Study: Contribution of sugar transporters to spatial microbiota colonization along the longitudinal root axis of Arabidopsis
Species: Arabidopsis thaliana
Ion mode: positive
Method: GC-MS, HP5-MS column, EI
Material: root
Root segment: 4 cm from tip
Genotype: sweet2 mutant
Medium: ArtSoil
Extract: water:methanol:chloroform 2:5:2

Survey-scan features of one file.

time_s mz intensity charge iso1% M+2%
546 266.9 2.4e3 - - -
546 250.9 2.3e3 - - -
546 413.0 2.1e3 1 33 22
546 294.9 1.4e3 - - -
546 249.0 1.5e3 - - -
546 240.1 2.1e3 1 24 -
546 101.0 1.9e3 - - -
547 116.0 5.6e3 - - -
547 144.0 2.1e3 - - -
548 111.0 2.3e3 - - -
548 84.1 9.8e3 - - -
548 99.1 8.7e3 - - -
548 169.2 4.4e3 1 19 -
548 83.1 3.9e3 - - -
548 98.1 2.2e3 - - -
548 97.0 2.1e3 - - -
548 185.0 1.6e3 - - -
548 154.1 1.4e3 - - -
549 70.1 9.1e3 - - -
549 155.1 6.0e3 1 18 -
549 112.1 3.3e3 - - -
549 203.1 2.2e3 - - -
549 141.1 2.1e3 - - -
549 128.0 1.5e3 - - -
549 201.1 1.4e3 - - -
549 239.0 1.9e3 - - -
549 255.0 1.2e3 - - -
549 254.1 3.4e3 - - -
550 180.0 2.7e3 1 21 -
552 128.9 2.4e3 - - -
553 183.0 2.1e3 - - -
553 221.0 3.9e3 - - -
553 222.0 1.5e3 - - -
554 207.1 5.9e3 - - -
554 208.0 1.5e3 - - -
555 85.1 9.0e3 - - -
555 113.1 2.7e3 - - -
555 155.1 1.6e3 - - -
555 112.1 1.3e3 - - -
556 129.0 2.5e3 - - -
